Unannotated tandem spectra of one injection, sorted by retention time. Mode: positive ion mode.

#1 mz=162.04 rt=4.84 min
73.028 [100]
116.070 [29]
120.080 [6]
105.031 [6]
57.935 [6]
82.012 [5]
72.937 [5]
144.061 [4]
98.959 [4]
70.064 [3]

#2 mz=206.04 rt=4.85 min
160.093 [100]
178.084 [56]
91.054 [40]
55.934 [39]
113.977 [34]
120.971 [12]

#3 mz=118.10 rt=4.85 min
58.065 [100]
72.937 [53]
59.073 [22]
71.930 [20]
55.934 [16]
89.940 [14]
57.930 [6]
91.056 [3]
72.043 [2]
59.929 [2]

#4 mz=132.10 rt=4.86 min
77.038 [100]
51.022 [49]
90.903 [49]
104.048 [31]
72.932 [27]
73.937 [18]
105.034 [14]
50.016 [13]
86.099 [7]
113.958 [7]
71.928 [6]
55.938 [5]
90.938 [4]
50.910 [3]
89.936 [3]
89.947 [3]
90.053 [3]
69.074 [3]

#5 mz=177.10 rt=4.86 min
72.938 [100]
149.022 [82]
121.026 [81]
135.926 [50]
158.966 [50]
65.037 [43]
55.933 [42]
131.083 [38]
159.079 [33]
94.899 [32]
96.960 [26]
149.036 [16]
56.936 [15]
177.097 [9]
160.075 [8]
149.076 [8]
56.941 [5]

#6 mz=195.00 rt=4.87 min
149.075 [100]
177.065 [85]
167.063 [71]
152.060 [34]
130.063 [31]
89.063 [26]
77.040 [24]
94.068 [22]
108.055 [19]
163.071 [17]
91.055 [17]
140.054 [16]
139.128 [11]
65.037 [7]

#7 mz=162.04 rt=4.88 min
73.028 [100]
116.071 [39]
82.013 [12]
70.063 [10]
72.934 [9]
134.063 [8]
144.042 [6]
144.068 [6]
116.054 [6]
98.962 [5]
89.939 [3]
57.937 [2]

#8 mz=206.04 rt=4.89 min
73.028 [100]
189.080 [37]
160.088 [34]
159.983 [17]
72.940 [11]

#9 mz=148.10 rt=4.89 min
130.024 [100]
65.038 [84]
77.034 [82]
120.047 [79]
61.928 [24]
75.029 [18]

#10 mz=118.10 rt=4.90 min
58.065 [100]
72.937 [30]
59.072 [30]
71.928 [17]
89.940 [15]
55.934 [9]
59.929 [3]
76.933 [2]

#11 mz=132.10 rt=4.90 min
77.038 [100]
90.904 [52]
51.023 [37]
72.936 [27]
104.051 [26]
105.032 [22]
50.016 [13]
90.943 [10]
55.935 [10]
71.932 [9]
73.936 [8]
89.940 [7]
113.959 [6]
72.927 [4]
62.928 [3]

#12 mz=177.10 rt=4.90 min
149.022 [100]
96.960 [40]
72.939 [28]
94.901 [22]
135.926 [21]
124.967 [21]
89.941 [16]
93.039 [14]
149.094 [13]
65.037 [12]
158.961 [9]
116.062 [4]

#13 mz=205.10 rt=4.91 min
118.066 [100]
146.061 [79]
186.968 [52]
188.066 [39]
144.083 [38]
149.028 [35]
96.962 [31]
132.906 [29]
121.066 [21]
115.056 [20]
159.090 [16]
147.051 [15]
131.964 [15]
130.067 [7]

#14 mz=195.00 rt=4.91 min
167.061 [100]
138.059 [40]
107.046 [36]
136.047 [30]
131.089 [20]
79.054 [15]

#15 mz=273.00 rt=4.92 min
195.093 [100]

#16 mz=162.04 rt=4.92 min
73.027 [100]
116.068 [21]
144.068 [14]
70.066 [13]
89.041 [4]
55.934 [3]
144.044 [2]
143.956 [2]
57.935 [2]

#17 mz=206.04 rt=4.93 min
206.105 [100]
206.119 [67]
206.153 [67]

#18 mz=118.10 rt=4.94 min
58.066 [100]
72.937 [40]
59.073 [33]
55.934 [18]
71.929 [17]
89.941 [13]
57.933 [6]
76.933 [5]

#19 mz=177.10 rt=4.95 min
149.024 [100]
159.078 [56]
91.053 [50]
135.924 [48]
77.043 [31]
95.085 [27]
93.073 [23]
72.940 [20]
71.928 [20]
94.900 [19]
116.063 [17]
115.054 [17]
96.967 [16]
55.934 [15]
79.056 [14]
131.075 [14]
117.937 [13]
65.040 [10]
103.055 [8]
67.051 [6]
131.890 [5]
121.026 [4]

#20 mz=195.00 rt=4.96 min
177.091 [100]
159.089 [85]
121.078 [58]
131.088 [39]
105.070 [35]
107.083 [31]
91.055 [29]
149.071 [28]
136.045 [26]
55.017 [22]
77.041 [20]
135.045 [17]
108.054 [8]

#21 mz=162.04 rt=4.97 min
73.028 [100]
116.071 [68]
70.067 [20]
144.065 [15]
131.070 [13]
120.090 [8]
82.018 [4]
72.045 [2]

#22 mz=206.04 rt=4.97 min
187.972 [100]
160.100 [92]
73.027 [73]

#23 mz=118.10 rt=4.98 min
58.065 [100]
72.937 [55]
55.935 [19]
59.074 [19]
71.929 [17]
76.931 [8]
89.944 [5]
89.937 [2]

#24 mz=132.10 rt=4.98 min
77.039 [100]
90.903 [77]
72.936 [42]
51.022 [31]
62.929 [16]
104.050 [16]
50.014 [13]
55.936 [9]
105.033 [8]
113.957 [8]
73.939 [6]
71.932 [6]
73.946 [5]
105.029 [4]
86.099 [3]

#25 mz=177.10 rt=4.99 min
149.023 [100]
55.934 [60]
117.076 [52]
65.038 [37]
106.064 [22]
158.969 [20]
71.927 [18]
117.929 [18]
56.942 [16]
96.962 [16]
94.895 [16]
94.902 [16]
91.049 [15]
121.030 [12]
72.935 [9]

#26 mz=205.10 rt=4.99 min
188.067 [100]
146.055 [70]
115.047 [62]
187.095 [49]
131.966 [41]
118.065 [39]
163.965 [37]
186.966 [20]
130.917 [17]
115.058 [15]
158.967 [9]
143.078 [9]
132.043 [8]
127.051 [8]

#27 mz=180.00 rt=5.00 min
138.961 [100]
105.032 [43]
120.956 [16]

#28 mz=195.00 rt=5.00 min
149.075 [100]
177.091 [42]
91.051 [22]
69.069 [13]
121.072 [9]

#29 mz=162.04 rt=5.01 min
73.027 [100]
116.073 [22]
70.065 [9]
146.097 [9]
130.069 [6]
99.969 [3]
82.014 [3]

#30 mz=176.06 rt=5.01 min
55.933 [100]

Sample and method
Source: Mus musculus
Mass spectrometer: ABI Sciex 5600 TripleTOF
Treatment: none (chow diet)
Material: serum
Genotype: Ahr knockout (Ahr-/-)
Sample: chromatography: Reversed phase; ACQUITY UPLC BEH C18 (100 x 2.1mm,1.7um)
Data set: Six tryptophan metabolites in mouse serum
